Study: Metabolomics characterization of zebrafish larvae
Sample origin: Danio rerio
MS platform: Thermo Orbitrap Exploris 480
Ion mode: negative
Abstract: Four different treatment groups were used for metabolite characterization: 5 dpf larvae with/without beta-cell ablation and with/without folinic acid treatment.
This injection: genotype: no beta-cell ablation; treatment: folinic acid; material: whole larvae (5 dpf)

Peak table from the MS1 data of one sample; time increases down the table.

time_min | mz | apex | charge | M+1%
1.84 | 337.205 | 3.6e5 | - | -
1.84 | 255.589 | 2.3e5 | - | -
1.84 | 301.112 | 1.4e5 | - | -
1.84 | 214.993 | 9.8e4 | - | -
1.85 | 363.023 | 3.9e5 | - | -
1.85 | 637.360 | 2.8e5 | 1 | 42
1.85 | 623.344 | 2.6e5 | - | -
1.85 | 381.232 | 2.0e5 | - | -
1.85 | 321.211 | 1.8e5 | - | -
1.85 | 666.086 | 1.2e5 | - | -
1.85 | 337.185 | 1.2e5 | - | -
1.85 | 183.013 | 1.1e5 | - | -
1.85 | 481.300 | 1.0e5 | - | -
1.86 | 397.226 | 4.5e5 | 1 | 28
1.86 | 212.979 | 3.5e5 | - | -
1.86 | 323.169 | 3.5e5 | - | -
1.86 | 209.085 | 2.1e5 | - | -
1.86 | 262.096 | 2.0e5 | - | -
1.86 | 179.883 | 1.6e5 | - | -
1.86 | 609.328 | 1.5e5 | - | -
1.86 | 245.049 | 1.4e5 | - | -
1.86 | 101.025 | 1.4e5 | - | -
1.86 | 252.073 | 1.3e5 | - | -
1.86 | 305.024 | 1.3e5 | - | -
1.86 | 307.064 | 1.2e5 | - | -
1.86 | 511.184 | 1.1e5 | - | -
1.86 | 328.921 | 1.1e5 | - | -
1.86 | 379.060 | 1.0e5 | - | -
1.86 | 103.015 | 9.7e4 | - | -
1.86 | 250.959 | 9.5e4 | - | -
1.86 | 283.102 | 8.8e4 | - | -
1.88 | 255.088 | 5.8e5 | - | -
1.88 | 339.164 | 5.7e5 | 1 | 23
1.88 | 242.069 | 4.0e5 | 2 | 32
1.88 | 168.989 | 3.9e5 | - | -
1.88 | 309.153 | 3.7e5 | - | -
1.88 | 189.041 | 2.7e5 | - | -
1.88 | 316.040 | 2.6e5 | - | -
1.88 | 441.253 | 2.2e5 | - | -
1.88 | 254.080 | 9.3e4 | - | -
1.89 | 483.152 | 5.2e5 | 1 | 30
1.89 | 283.110 | 5.1e5 | - | -
1.89 | 247.072 | 5.0e5 | 2 | 24
1.89 | 227.997 | 4.5e5 | - | -
1.89 | 292.029 | 3.6e5 | - | -
1.89 | 507.315 | 3.4e5 | - | -
1.89 | 281.143 | 3.1e5 | - | -
1.89 | 307.159 | 2.7e5 | - | -
1.89 | 295.137 | 2.3e5 | - | -
1.89 | 279.127 | 2.3e5 | - | -
1.89 | 508.318 | 2.0e5 | - | -
1.89 | 307.040 | 1.7e5 | - | -
1.89 | 172.991 | 1.6e5 | - | -
1.89 | 393.172 | 1.5e5 | - | -
1.89 | 269.085 | 1.1e5 | - | -
1.89 | 187.007 | 9.4e4 | - | -
1.89 | 266.588 | 8.1e4 | - | -
1.90 | 311.132 | 3.6e5 | - | -
1.90 | 355.195 | 3.3e5 | - | -
1.90 | 496.318 | 1.8e5 | - | -
1.90 | 255.106 | 1.8e5 | - | -
1.90 | 462.269 | 1.2e5 | - | -
1.90 | 235.062 | 1.1e5 | - | -
1.90 | 183.005 | 8.3e4 | - | -
1.90 | 158.893 | 7.8e4 | - | -
1.90 | 267.106 | 6.2e4 | - | -
1.90 | 281.122 | 5.8e4 | - | -
1.91 | 202.091 | 5.5e4 | - | -
1.92 | 240.064 | 1.9e5 | - | -
1.92 | 378.174 | 1.8e5 | - | -
1.92 | 524.306 | 1.5e5 | - | -
1.92 | 277.181 | 1.3e5 | - | -
1.92 | 495.151 | 8.8e4 | - | -
1.92 | 245.565 | 8.0e4 | - | -
1.92 | 199.881 | 7.0e4 | - | -
1.93 | 178.880 | 6.1e5 | - | -
1.93 | 376.253 | 6.0e5 | 1 | 20
1.93 | 236.096 | 5.5e5 | - | -
1.93 | 495.315 | 5.0e5 | - | -
1.93 | 382.206 | 3.7e5 | 1 | 26
1.93 | 374.237 | 3.2e5 | - | -
1.93 | 380.190 | 3.1e5 | - | -
1.93 | 180.879 | 2.9e5 | - | -
1.93 | 511.274 | 2.9e5 | 1 | 32
1.93 | 227.056 | 2.7e5 | - | -
1.93 | 158.901 | 2.5e5 | - | -
1.93 | 841.530 | 2.4e5 | 1 | 57
1.93 | 384.222 | 2.2e5 | - | -
1.93 | 410.238 | 2.2e5 | 1 | 34
1.93 | 394.169 | 2.2e5 | - | -
1.93 | 390.232 | 1.7e5 | - | -
1.93 | 416.284 | 1.7e5 | - | -
1.93 | 499.310 | 1.6e5 | 1 | 49
1.93 | 436.253 | 1.5e5 | - | -
1.93 | 428.963 | 1.5e5 | - | -
1.93 | 469.136 | 1.4e5 | - | -
1.93 | 793.528 | 1.2e5 | 1 | 75
1.93 | 252.573 | 1.1e5 | - | -
1.93 | 321.220 | 1.1e5 | - | -
1.93 | 251.096 | 1.1e5 | - | -
1.93 | 155.906 | 1.1e5 | - | -
1.93 | 137.986 | 7.4e4 | - | -
1.93 | 312.136 | 5.5e4 | - | -
1.95 | 352.136 | 6.1e5 | 1 | 25
1.95 | 323.150 | 5.2e5 | 1 | 19
1.95 | 390.268 | 4.0e5 | 1 | 27
1.95 | 213.964 | 3.8e5 | - | -
1.95 | 352.158 | 3.3e5 | - | -
1.95 | 323.187 | 1.9e5 | - | -
1.95 | 253.112 | 1.7e5 | - | -
1.95 | 428.248 | 1.6e5 | - | -
1.95 | 406.206 | 1.5e5 | - | -
1.95 | 146.908 | 1.5e5 | - | -
1.95 | 249.153 | 1.3e5 | - | -
1.95 | 512.330 | 1.2e5 | - | -
1.95 | 392.154 | 1.1e5 | - | -
1.95 | 832.606 | 1.0e5 | - | -
1.95 | 514.292 | 9.7e4 | - | -
1.95 | 396.185 | 9.6e4 | - | -
1.95 | 233.056 | 9.0e4 | - | -
1.95 | 179.038 | 9.0e4 | - | -
1.95 | 255.070 | 8.9e4 | - | -
1.95 | 241.055 | 8.7e4 | - | -
1.95 | 335.190 | 8.2e4 | - | -
1.95 | 432.221 | 7.9e4 | - | -
1.95 | 372.221 | 7.6e4 | - | -
1.95 | 404.284 | 7.4e4 | - | -
1.95 | 211.054 | 7.1e4 | - | -
1.95 | 643.089 | 6.6e4 | - | -
1.96 | 220.049 | 2.3e5 | 2 | 32
1.96 | 434.294 | 1.6e5 | - | -
1.96 | 266.024 | 1.3e5 | - | -
1.96 | 351.221 | 1.2e5 | - | -
1.96 | 366.138 | 9.6e4 | - | -
1.96 | 510.309 | 7.6e4 | - | -
1.97 | 302.034 | 4.3e5 | 1 | 10
1.97 | 269.131 | 4.2e5 | 1 | 17
1.97 | 418.100 | 6.7e4 | - | -
1.98 | 340.122 | 3.7e5 | 1 | 17
1.98 | 350.175 | 1.3e5 | - | -
1.98 | 452.248 | 1.1e5 | - | -
1.98 | 285.207 | 9.9e4 | - | -
1.98 | 242.855 | 8.9e4 | - | -
1.98 | 94.013 | 8.6e4 | - | -
1.98 | 188.952 | 8.4e4 | - | -
1.98 | 237.113 | 8.1e4 | - | -
1.98 | 112.015 | 7.9e4 | - | -
1.98 | 255.124 | 7.6e4 | - | -
1.98 | 370.206 | 5.8e4 | - | -
1.99 | 213.041 | 2.8e5 | 2 | 28
1.99 | 279.160 | 2.7e5 | - | -
1.99 | 458.222 | 2.4e5 | 1 | 32
1.99 | 450.232 | 1.8e5 | 1 | 35
1.99 | 490.297 | 1.4e5 | - | -
1.99 | 369.174 | 1.1e5 | - | -
1.99 | 432.279 | 8.7e4 | - | -
1.99 | 148.907 | 7.2e4 | - | -
1.99 | 268.040 | 7.0e4 | - | -
1.99 | 327.218 | 6.4e4 | - | -
1.99 | 111.020 | 5.7e4 | - | -
2.01 | 454.227 | 4.3e5 | 1 | 27
2.01 | 424.216 | 4.1e5 | 1 | 29
2.01 | 326.143 | 3.8e5 | 1 | 24
2.01 | 404.248 | 2.2e5 | - | -
2.01 | 316.159 | 2.1e5 | - | -
2.01 | 349.061 | 2.0e5 | - | -
2.01 | 513.289 | 1.9e5 | - | -
2.01 | 314.143 | 1.7e5 | - | -
2.01 | 406.263 | 1.7e5 | 1 | 34
2.01 | 426.232 | 1.3e5 | - | -
2.01 | 342.137 | 1.1e5 | - | -
2.01 | 398.201 | 1.1e5 | - | -
2.01 | 406.100 | 8.7e4 | - | -
2.01 | 517.307 | 8.5e4 | - | -
2.01 | 378.102 | 8.1e4 | - | -
2.01 | 227.038 | 7.3e4 | - | -
2.01 | 420.279 | 7.0e4 | - | -
2.01 | 422.200 | 6.9e4 | - | -
2.01 | 349.145 | 5.5e4 | - | -
2.02 | 355.158 | 4.6e5 | - | -
2.02 | 104.025 | 4.5e5 | - | -
2.02 | 316.122 | 4.1e5 | 1 | 19
2.02 | 249.032 | 3.7e5 | 1 | 17
2.02 | 314.107 | 3.3e5 | - | -
2.02 | 318.737 | 2.9e5 | - | -
2.02 | 769.529 | 2.5e5 | 1 | 60
2.02 | 227.830 | 2.5e5 | - | -
2.02 | 257.176 | 2.3e5 | - | -
2.02 | 795.545 | 2.0e5 | 1 | 54
2.02 | 211.134 | 1.8e5 | - | -
2.02 | 276.583 | 1.6e5 | - | -
2.02 | 337.740 | 1.6e5 | - | -
2.02 | 247.810 | 1.6e5 | - | -
2.02 | 214.010 | 1.5e5 | - | -
2.02 | 224.836 | 1.3e5 | - | -
2.02 | 360.128 | 1.2e5 | - | -
2.02 | 188.986 | 9.2e4 | - | -
2.02 | 402.232 | 8.9e4 | - | -
2.02 | 339.145 | 8.3e4 | - | -
2.02 | 377.220 | 6.9e4 | - | -
2.02 | 392.084 | 6.6e4 | - | -
2.02 | 228.829 | 6.5e4 | - | -
2.02 | 249.808 | 6.4e4 | - | -
2.02 | 244.986 | 5.8e4 | - | -
2.02 | 199.044 | 5.4e4 | - | -
2.03 | 277.144 | 4.1e5 | - | -
2.03 | 213.022 | 2.2e5 | - | -
2.03 | 427.032 | 2.1e5 | - | -
2.03 | 590.388 | 9.4e4 | - | -
2.03 | 245.804 | 6.9e4 | - | -
2.03 | 75.009 | 5.8e4 | - | -
2.03 | 410.164 | 5.4e4 | - | -
2.04 | 255.087 | 5.0e5 | 1 | 14
2.04 | 88.004 | 4.9e5 | - | -
2.04 | 426.196 | 1.9e5 | - | -
2.04 | 375.562 | 1.2e5 | - | -
2.04 | 94.005 | 1.1e5 | - | -
2.05 | 357.174 | 4.9e5 | 1 | 17
2.05 | 300.127 | 4.9e5 | - | -
2.05 | 376.065 | 2.9e5 | - | -
2.05 | 392.248 | 2.2e5 | 1 | 23
2.05 | 295.122 | 8.9e4 | - | -
2.05 | 185.118 | 6.8e4 | - | -
2.05 | 171.103 | 6.1e4 | - | -
2.06 | 376.566 | 5.5e5 | - | -
2.06 | 288.128 | 3.3e5 | - | -
2.06 | 312.091 | 1.3e5 | - | -
2.06 | 413.073 | 6.9e4 | - | -
2.08 | 206.033 | 3.5e5 | 2 | 25
2.08 | 376.216 | 3.2e5 | - | -
2.08 | 325.166 | 2.5e5 | - | -
2.08 | 314.939 | 2.0e5 | - | -
2.08 | 468.242 | 1.7e5 | 1 | 27
2.08 | 501.289 | 1.1e5 | - | -
2.08 | 416.175 | 1.1e5 | - | -
2.08 | 797.560 | 1.0e5 | - | -
2.08 | 378.069 | 8.9e4 | - | -
2.08 | 346.910 | 7.8e4 | - | -
2.08 | 181.992 | 6.2e4 | - | -
2.08 | 217.066 | 5.6e4 | - | -
2.09 | 346.169 | 5.3e5 | - | -
2.09 | 343.159 | 5.2e5 | - | -
2.09 | 378.232 | 4.8e5 | 1 | 23
2.09 | 272.096 | 4.1e5 | 1 | 10
2.09 | 302.107 | 4.1e5 | 1 | 23
2.09 | 372.185 | 3.6e5 | 1 | 20
2.09 | 370.169 | 3.0e5 | 1 | 24
2.09 | 273.186 | 2.8e5 | - | -
2.09 | 374.201 | 2.5e5 | - | -
2.09 | 230.013 | 1.8e5 | - | -
2.09 | 361.588 | 1.7e5 | - | -
2.09 | 271.101 | 1.6e5 | - | -
2.09 | 126.031 | 1.4e5 | - | -
2.09 | 349.939 | 1.2e5 | - | -
2.09 | 284.096 | 1.0e5 | - | -
2.09 | 79.956 | 9.5e4 | - | -
2.09 | 412.180 | 7.6e4 | - | -
2.09 | 216.011 | 6.7e4 | - | -
2.09 | 253.181 | 6.4e4 | - | -
2.09 | 106.986 | 6.2e4 | - | -
2.10 | 362.090 | 2.8e5 | - | -
2.10 | 442.227 | 2.1e5 | - | -
2.10 | 362.201 | 2.1e5 | - | -
2.10 | 326.122 | 1.6e5 | - | -
2.10 | 255.033 | 1.5e5 | - | -
2.10 | 241.087 | 1.1e5 | - | -
2.10 | 430.190 | 1.1e5 | - | -
2.10 | 365.220 | 8.5e4 | - | -
2.10 | 257.212 | 6.7e4 | - | -
2.10 | 162.023 | 6.1e4 | - | -
2.10 | 150.042 | 5.9e4 | - | -
2.10 | 288.055 | 5.5e4 | - | -
2.11 | 529.284 | 5.4e5 | 1 | 34
2.11 | 343.086 | 3.1e5 | - | -
2.11 | 140.986 | 2.9e5 | - | -
2.11 | 195.139 | 2.8e5 | - | -
2.11 | 518.243 | 1.1e5 | - | -
2.11 | 298.112 | 1.0e5 | - | -
2.11 | 464.105 | 8.3e4 | - | -
2.11 | 470.222 | 6.5e4 | - | -
2.12 | 137.024 | 4.3e5 | - | -
2.12 | 224.541 | 2.3e5 | - | -
2.12 | 367.216 | 1.2e5 | - | -
2.12 | 270.081 | 8.6e4 | - | -
2.12 | 283.243 | 7.3e4 | - | -
2.12 | 188.111 | 7.2e4 | - | -
2.12 | 361.086 | 7.1e4 | - | -
2.12 | 283.155 | 6.5e4 | - | -
2.12 | 121.016 | 6.2e4 | - | -
2.13 | 364.216 | 4.6e5 | - | -
2.13 | 449.150 | 3.1e5 | 1 | 26
2.13 | 341.160 | 2.6e5 | 1 | 20
2.13 | 236.078 | 2.3e5 | - | -
2.13 | 527.269 | 1.9e5 | - | -
2.13 | 423.221 | 1.7e5 | - | -
2.13 | 332.154 | 1.5e5 | - | -
2.13 | 159.066 | 1.4e5 | - | -
2.13 | 362.107 | 1.2e5 | - | -
2.13 | 446.258 | 1.0e5 | - | -
2.13 | 234.158 | 8.5e4 | - | -
2.13 | 466.227 | 5.9e4 | - | -
2.15 | 254.982 | 5.7e5 | - | -
2.15 | 199.025 | 4.1e5 | 2 | 27
2.15 | 269.139 | 1.4e5 | - | -
2.15 | 399.058 | 1.0e5 | - | -
2.15 | 243.197 | 9.4e4 | - | -
2.15 | 224.804 | 8.8e4 | - | -
2.15 | 420.242 | 8.5e4 | - | -
2.15 | 363.208 | 7.6e4 | - | -
2.15 | 347.173 | 7.2e4 | - | -
2.15 | 296.119 | 5.8e4 | - | -
2.16 | 348.185 | 5.4e5 | 1 | 19
2.16 | 275.165 | 5.3e5 | 1 | 20
2.16 | 346.133 | 1.7e5 | - | -
2.16 | 368.131 | 1.5e5 | - | -
2.16 | 360.185 | 1.3e5 | - | -
2.16 | 256.029 | 1.2e5 | - | -
2.16 | 251.093 | 1.2e5 | - | -
2.16 | 315.233 | 1.1e5 | - | -
2.16 | 160.935 | 1.0e5 | - | -
2.16 | 362.165 | 5.7e4 | - | -
2.16 | 226.801 | 5.7e4 | - | -
2.16 | 340.796 | 5.7e4 | - | -
2.17 | 591.390 | 4.0e5 | 1 | 41
2.17 | 303.233 | 3.9e5 | 1 | 30
2.17 | 277.217 | 3.1e5 | 1 | 21
2.17 | 207.103 | 2.5e5 | - | -
2.17 | 223.570 | 2.0e5 | - | -
2.17 | 271.155 | 1.9e5 | - | -
2.17 | 296.096 | 1.9e5 | - | -
2.17 | 311.259 | 1.8e5 | 1 | 32
2.17 | 239.108 | 1.3e5 | - | -
2.17 | 525.253 | 1.2e5 | - | -
2.17 | 275.202 | 1.0e5 | - | -
2.17 | 216.854 | 9.6e4 | - | -
2.17 | 247.170 | 8.9e4 | - | -
2.17 | 271.191 | 7.1e4 | - | -
2.17 | 239.202 | 6.7e4 | - | -
2.17 | 341.270 | 6.4e4 | - | -
2.18 | 295.228 | 5.7e5 | 1 | 21
2.18 | 357.149 | 2.7e5 | 1 | 25
2.18 | 283.228 | 2.6e5 | 1 | 24
2.18 | 271.933 | 2.3e5 | - | -
2.18 | 223.134 | 1.5e5 | - | -
2.18 | 225.186 | 9.9e4 | - | -
2.18 | 258.153 | 8.4e4 | - | -
2.18 | 325.275 | 6.9e4 | - | -
2.18 | 240.871 | 6.8e4 | - | -
2.18 | 228.993 | 6.6e4 | - | -
2.18 | 375.221 | 5.4e4 | - | -
2.19 | 241.217 | 4.2e5 | 1 | 18
2.19 | 213.186 | 2.7e5 | - | -
2.19 | 265.181 | 2.4e5 | - | -
2.19 | 249.186 | 2.2e5 | - | -
2.19 | 308.154 | 1.9e5 | - | -
2.19 | 246.081 | 1.8e5 | - | -
2.19 | 193.160 | 1.7e5 | - | -
2.19 | 348.149 | 1.7e5 | - | -
2.19 | 295.133 | 1.6e5 | - | -
2.19 | 79.958 | 1.4e5 | - | -
2.19 | 322.239 | 1.2e5 | - | -
2.19 | 325.239 | 1.1e5 | - | -
2.19 | 180.034 | 1.1e5 | - | -
2.19 | 173.007 | 1.0e5 | - | -
2.19 | 459.296 | 9.9e4 | - | -
2.19 | 339.290 | 9.8e4 | - | -
2.19 | 229.181 | 8.9e4 | - | -
2.19 | 778.514 | 8.8e4 | - | -
2.19 | 163.113 | 8.7e4 | - | -
2.19 | 484.238 | 8.5e4 | - | -
2.19 | 778.420 | 8.3e4 | - | -
2.19 | 300.012 | 6.8e4 | - | -
2.19 | 393.101 | 6.5e4 | - | -
2.20 | 577.374 | 5.0e5 | 1 | 32
2.20 | 299.259 | 4.6e5 | 1 | 28
2.20 | 192.017 | 4.5e5 | 2 | 18
2.20 | 313.181 | 4.2e5 | 1 | 20
2.20 | 220.147 | 4.0e5 | - | -
2.20 | 305.249 | 2.8e5 | - | -
2.20 | 587.359 | 2.3e5 | - | -
2.20 | 442.191 | 2.1e5 | - | -
2.20 | 389.091 | 1.9e5 | - | -
2.20 | 431.265 | 1.9e5 | 1 | 40
2.20 | 445.280 | 1.9e5 | - | -
2.20 | 294.081 | 1.9e5 | - | -
2.20 | 257.176 | 1.8e5 | - | -
2.20 | 267.233 | 1.7e5 | - | -
2.20 | 267.197 | 1.7e5 | - | -
2.20 | 767.487 | 1.7e5 | 1 | 49
2.20 | 307.954 | 1.5e5 | - | -
2.20 | 193.123 | 1.5e5 | - | -
2.20 | 82.954 | 1.4e5 | - | -
2.20 | 545.315 | 1.3e5 | - | -
2.20 | 281.212 | 1.2e5 | - | -
2.20 | 385.042 | 1.2e5 | - | -
2.20 | 100.934 | 1.1e5 | - | -
2.20 | 355.264 | 9.7e4 | - | -
2.20 | 361.163 | 9.2e4 | - | -
2.20 | 194.906 | 9.0e4 | - | -
2.20 | 290.107 | 8.9e4 | - | -
